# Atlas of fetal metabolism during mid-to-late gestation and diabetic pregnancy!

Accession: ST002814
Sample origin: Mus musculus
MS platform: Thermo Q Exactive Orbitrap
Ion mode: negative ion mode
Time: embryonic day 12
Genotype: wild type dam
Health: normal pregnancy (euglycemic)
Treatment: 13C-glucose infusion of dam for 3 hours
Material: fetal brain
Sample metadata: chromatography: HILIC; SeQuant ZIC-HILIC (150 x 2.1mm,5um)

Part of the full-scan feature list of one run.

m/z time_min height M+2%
225.033 5.19 8.2e4 -
293.114 5.19 7.8e4 -
80.973 5.19 7.3e4 -
136.039 5.19 5.5e4 -
420.127 5.19 5.2e4 -
389.084 5.19 4.7e4 -
187.060 5.19 4.1e4 -
373.053 5.19 3.8e4 -
437.168 5.19 3.3e4 -
298.955 5.19 3.0e4 -
325.035 5.19 3.0e4 -
210.079 5.19 2.5e4 -
106.040 5.19 2.3e4 -
114.038 5.19 2.1e4 -
434.159 5.19 1.8e4 -
410.124 5.24 2.2e5 -
303.011 5.24 2.1e5 -
199.066 5.24 1.6e5 -
158.027 5.24 1.4e5 -
159.031 5.24 9.4e4 -
380.988 5.24 8.7e4 -
113.034 5.24 7.9e4 -
198.960 5.24 7.7e4 -
357.069 5.24 6.1e4 -
407.067 5.24 6.0e4 -
302.014 5.24 5.8e4 -
390.080 5.24 5.4e4 -
199.018 5.24 4.6e4 -
160.034 5.24 4.2e4 -
236.993 5.24 4.1e4 -
621.108 5.24 3.1e4 -
184.951 5.24 3.0e4 -
182.945 5.24 3.0e4 -
429.049 5.24 2.3e4 -
286.991 5.24 2.2e4 -
172.068 5.24 2.2e4 -
632.149 5.24 2.1e4 -
406.071 5.24 2.1e4 -
224.037 5.24 2.0e4 -
154.050 5.24 2.0e4 -
94.982 5.24 2.0e4 -
437.037 5.24 1.7e4 -
76.011 5.24 1.3e4 -
132.966 5.24 1.2e4 -
421.064 5.30 2.1e5 -
199.110 5.30 1.4e5 -
183.028 5.30 1.3e5 -
265.009 5.30 8.5e4 -
399.050 5.30 6.4e4 -
191.026 5.30 6.2e4 -
317.017 5.30 4.9e4 -
443.045 5.30 4.5e4 -
373.101 5.30 2.8e4 -
503.055 5.30 2.8e4 -
365.035 5.30 2.7e4 -
298.023 5.30 2.4e4 -
305.001 5.30 2.2e4 -
610.168 5.30 1.8e4 -
191.033 5.30 1.8e4 -
402.969 5.30 1.8e4 -
121.049 5.30 1.8e4 -
422.142 5.30 1.7e4 -
297.014 5.30 1.6e4 -
432.106 5.30 1.5e4 -
391.032 5.35 1.6e5 -
191.088 5.35 1.5e5 -
190.989 5.35 1.4e5 -
182.935 5.35 1.1e5 -
182.988 5.35 1.0e5 -
129.057 5.35 7.6e4 -
129.002 5.35 7.3e4 -
261.012 5.35 5.7e4 -
413.046 5.35 5.5e4 -
381.030 5.35 4.7e4 -
390.036 5.35 4.4e4 -
261.005 5.35 4.3e4 -
217.015 5.35 4.2e4 -
129.023 5.35 3.9e4 -
363.105 5.35 3.5e4 -
191.007 5.35 3.5e4 -
191.001 5.35 3.4e4 -
94.969 5.35 3.3e4 -
363.073 5.35 3.2e4 -
349.051 5.35 3.0e4 -
191.054 5.35 3.0e4 -
129.037 5.35 2.7e4 -
326.983 5.35 2.7e4 -
275.002 5.35 2.6e4 -
393.116 5.35 2.4e4 -
379.991 5.35 2.3e4 -
315.002 5.35 2.3e4 -
324.992 5.35 2.1e4 -
330.990 5.35 1.9e4 -
458.964 5.35 1.6e4 -
228.204 5.35 1.4e4 -
171.065 5.40 2.0e5 -
99.007 5.40 1.6e5 -
371.973 5.40 1.4e5 -
199.008 5.40 1.1e5 -
198.964 5.40 8.6e4 -
213.001 5.40 6.2e4 -
388.080 5.40 4.7e4 -
402.106 5.40 3.9e4 -
279.098 5.40 2.2e4 -
350.055 5.40 1.9e4 -
251.003 5.40 1.6e4 -
127.039 5.40 1.5e4 -
115.041 5.40 1.5e4 -
260.009 5.40 1.5e4 -
293.996 5.46 1.7e5 -
146.081 5.46 1.3e5 -
191.046 5.46 1.3e5 -
182.955 5.46 9.5e4 -
242.077 5.46 8.4e4 -
129.033 5.46 6.7e4 -
450.979 5.46 5.8e4 -
184.988 5.46 3.8e4 -
94.989 5.46 3.0e4 -
190.983 5.46 2.9e4 -
433.193 5.46 2.2e4 -
226.953 5.46 1.5e4 -
187.096 5.51 1.9e5 -
443.106 5.51 1.2e5 -
190.947 5.51 9.6e4 -
128.978 5.51 5.2e4 -
116.084 5.51 4.9e4 -
190.992 5.51 4.7e4 -
116.037 5.51 4.2e4 -
450.947 5.51 4.1e4 -
412.108 5.51 3.0e4 -
127.075 5.51 2.5e4 -
129.003 5.51 2.5e4 -
191.037 5.51 2.4e4 -
116.074 5.51 2.2e4 -
250.986 5.51 1.9e4 -
129.011 5.51 1.8e4 -
152.994 5.56 2.1e5 -
376.117 5.56 1.9e5 -
435.088 5.56 6.2e4 -
171.076 5.56 4.8e4 -
207.050 5.56 4.7e4 -
442.961 5.56 2.6e4 -
148.062 5.56 2.1e4 -
290.087 5.56 1.8e4 -
389.984 5.56 1.6e4 -
127.013 5.56 1.3e4 -
364.984 5.62 9.9e4 -
96.976 5.62 9.3e4 -
122.966 5.62 7.1e4 -
184.967 5.62 6.5e4 -
390.980 5.62 4.9e4 -
265.044 5.62 3.3e4 -
153.029 5.62 3.0e4 -
239.566 5.62 2.9e4 -
290.036 5.62 2.8e4 -
480.139 5.62 2.6e4 -
140.977 5.62 2.6e4 -
182.998 5.62 2.4e4 -
167.053 5.62 2.0e4 -
252.993 5.62 1.8e4 -
228.931 5.62 1.7e4 -
326.960 5.62 1.7e4 -
398.099 5.62 1.4e4 -
312.010 5.62 1.4e4 -
128.070 5.67 7.6e4 -
784.148 5.67 7.2e4 -
425.104 5.67 6.3e4 -
151.025 5.67 6.1e4 -
298.913 5.67 5.7e4 -
116.103 5.67 4.5e4 -
391.570 5.67 4.3e4 -
188.938 5.67 4.2e4 -
192.087 5.67 3.3e4 -
150.041 5.67 2.8e4 -
302.135 5.67 2.8e4 -
166.956 5.67 2.8e4 -
194.939 5.67 2.6e4 -
358.879 5.67 2.3e4 -
152.533 5.67 2.2e4 -
272.018 5.67 1.9e4 -
313.003 5.67 1.8e4 -
210.060 5.67 1.7e4 -
112.987 5.67 1.7e4 -
204.912 5.67 1.7e4 -
156.942 5.67 1.7e4 -
275.935 5.67 1.7e4 -
455.096 5.67 1.6e4 -
240.054 5.67 1.6e4 -
184.935 5.67 1.6e4 -
202.071 5.67 1.4e4 -
206.949 5.67 1.3e4 -
140.964 5.67 1.2e4 -
261.149 5.67 1.2e4 -
233.077 5.72 1.9e5 -
168.077 5.72 1.6e5 -
143.045 5.72 8.5e4 -
134.972 5.72 2.9e4 -
290.029 5.72 2.8e4 -
220.935 5.72 2.7e4 -
215.047 5.72 2.6e4 -
470.008 5.72 1.8e4 -
138.940 5.72 1.8e4 -
214.108 5.72 1.7e4 -
254.070 5.72 1.3e4 -
149.044 5.78 1.6e5 -
132.029 5.78 1.3e5 -
232.924 5.78 6.5e4 -
173.956 5.78 5.7e4 -
209.076 5.78 3.5e4 -
182.930 5.78 3.2e4 -
342.042 5.78 2.6e4 -
177.039 5.78 2.2e4 -
304.980 5.78 1.8e4 -
336.119 5.78 1.2e4 -
165.076 5.83 1.7e5 -
206.066 5.83 1.0e5 -
115.002 5.83 1.0e5 -
218.030 5.83 9.0e4 -
154.946 5.83 6.8e4 -
114.022 5.83 5.8e4 -
296.073 5.83 5.6e4 -
196.028 5.83 5.5e4 -
288.021 5.83 5.5e4 -
179.034 5.83 4.6e4 -
127.998 5.83 4.6e4 -
225.054 5.83 3.1e4 -
215.092 5.83 3.0e4 -
145.060 5.83 3.0e4 -
154.047 5.83 2.8e4 -
251.101 5.83 2.2e4 -
212.022 5.89 2.1e5 -
254.015 5.89 1.9e5 -
189.003 5.89 1.3e5 -
194.905 5.89 7.2e4 -
114.086 5.89 7.0e4 -
187.108 5.89 6.7e4 -
116.927 5.89 6.4e4 -
114.041 5.89 5.1e4 -
236.004 5.89 4.1e4 -
234.061 5.89 3.5e4 -
174.953 5.89 3.4e4 -
128.009 5.89 3.3e4 -
305.011 5.89 3.2e4 -
215.055 5.89 3.2e4 -
238.030 5.89 2.1e4 -
292.047 5.89 2.1e4 -
283.078 5.89 1.8e4 -
420.143 5.89 1.8e4 -
210.043 5.89 1.7e4 -
310.901 5.89 1.6e4 -
260.128 5.89 1.5e4 -
205.082 5.89 1.5e4 -
183.030 5.94 1.1e5 -
242.040 5.94 1.0e5 -
131.045 5.94 1.0e5 -
88.039 5.94 1.0e5 -
235.953 5.94 8.1e4 -
277.086 5.94 6.6e4 -
180.130 5.94 4.6e4 -
166.017 5.94 4.4e4 -
411.089 5.94 3.2e4 -
272.061 5.94 3.0e4 -
222.043 5.94 2.8e4 -
308.012 5.94 2.6e4 -
166.110 5.94 2.5e4 -
358.107 5.94 2.5e4 -
201.087 5.94 2.0e4 -
215.103 5.94 1.7e4 -
115.052 5.94 1.7e4 -
429.150 5.94 1.7e4 -
313.930 5.94 1.6e4 -
112.039 5.94 1.5e4 -
210.931 5.94 1.5e4 -
229.071 5.94 1.5e4 -
252.018 5.94 1.4e4 -
217.071 5.94 1.3e4 -
252.108 5.99 1.6e5 -
300.039 5.99 9.0e4 -
405.103 5.99 8.1e4 -
114.023 5.99 7.3e4 -
413.135 5.99 7.3e4 -
399.096 5.99 7.0e4 -
336.898 5.99 6.4e4 -
372.093 5.99 6.4e4 -
594.209 5.99 5.8e4 -
117.065 5.99 5.8e4 -
361.140 5.99 5.1e4 -
114.059 5.99 4.7e4 -
114.051 5.99 4.6e4 -
218.021 5.99 4.5e4 -
432.008 5.99 4.2e4 -
317.111 5.99 4.0e4 -
163.039 5.99 3.6e4 -
343.062 5.99 3.4e4 -
276.054 5.99 3.2e4 -
339.093 5.99 2.7e4 -
386.971 5.99 2.5e4 -
118.068 5.99 2.4e4 -
140.001 5.99 2.4e4 -
461.976 5.99 2.3e4 -
406.901 5.99 2.2e4 -
114.071 5.99 2.0e4 -
335.901 5.99 1.9e4 -
336.059 5.99 1.9e4 -
236.023 5.99 1.3e4 -
316.980 6.04 1.5e5 -
348.086 6.04 9.2e4 -
229.047 6.04 7.6e4 -
333.994 6.04 5.7e4 -
135.043 6.04 5.0e4 -
238.006 6.04 4.9e4 -
182.996 6.04 4.7e4 -
167.012 6.04 4.5e4 -
180.002 6.04 3.7e4 -
162.039 6.04 3.4e4 -
315.984 6.04 3.4e4 -
114.058 6.04 3.1e4 -
137.985 6.04 3.1e4 -
333.012 6.04 3.1e4 -
350.093 6.04 3.1e4 -
223.071 6.04 2.7e4 -
282.084 6.04 2.6e4 -
332.134 6.04 2.3e4 -
369.098 6.04 2.1e4 -
172.045 6.04 2.1e4 -
273.028 6.04 1.9e4 -
362.077 6.04 1.9e4 -
181.062 6.04 1.8e4 -
232.093 6.04 1.5e4 -
386.181 6.04 1.5e4 -
137.035 6.09 1.3e5 -
211.038 6.09 9.9e4 -
338.003 6.09 8.6e4 -
114.067 6.09 5.1e4 -
522.244 6.09 4.3e4 -
544.226 6.09 4.1e4 -
252.065 6.09 3.9e4 -
166.033 6.09 2.3e4 -
159.076 6.09 2.1e4 -
114.018 6.09 2.0e4 -
205.070 6.09 1.9e4 -
166.065 6.09 1.6e4 -
236.173 6.09 1.4e4 -
159.040 6.14 9.6e4 -
363.153 6.14 8.8e4 -
220.082 6.14 7.4e4 -
206.029 6.14 6.7e4 -
339.191 6.14 3.8e4 -
160.060 6.14 3.2e4 -
175.071 6.14 3.2e4 -
552.258 6.14 2.9e4 -
203.092 6.14 2.6e4 -
160.024 6.14 2.5e4 -
304.080 6.14 2.2e4 -
326.061 6.14 2.1e4 -
331.070 6.14 2.0e4 -
245.113 6.20 1.2e5 -
355.051 6.20 5.7e4 -
502.276 6.20 5.5e4 -
347.057 6.20 3.9e4 -
325.040 6.20 3.8e4 -
524.257 6.20 3.7e4 -
290.061 6.20 3.6e4 -
120.065 6.20 3.5e4 -
224.055 6.20 3.2e4 -
193.034 6.20 3.1e4 -
137.026 6.20 2.7e4 -
175.024 6.20 2.7e4 -
182.976 6.20 2.4e4 -
130.013 6.20 2.2e4 -
291.065 6.20 2.1e4 -
144.065 6.20 2.1e4 -
163.000 6.20 2.0e4 -
155.992 6.20 1.9e4 -
94.976 6.20 1.8e4 -
141.015 6.25 1.6e5 -
295.083 6.25 1.4e5 -
327.159 6.25 1.0e5 -
203.103 6.25 1.0e5 -
185.005 6.25 1.0e5 -
383.203 6.25 1.0e5 -
182.938 6.25 8.0e4 -
225.037 6.25 7.7e4 -
204.087 6.25 5.2e4 -
292.067 6.25 4.5e4 -
224.998 6.25 3.9e4 -
294.087 6.25 3.5e4 -
184.935 6.25 2.6e4 -
96.983 6.25 2.4e4 -
264.089 6.25 2.4e4 -
94.970 6.25 2.3e4 -
222.063 6.25 1.9e4 -
200.979 6.25 1.6e4 -
256.085 6.25 1.6e4 -
258.074 6.25 1.5e4 -
193.071 6.25 1.4e4 -
135.071 6.30 2.2e5 -
262.129 6.30 2.0e5 -
73.028 6.30 2.0e5 -
134.988 6.30 1.7e5 -
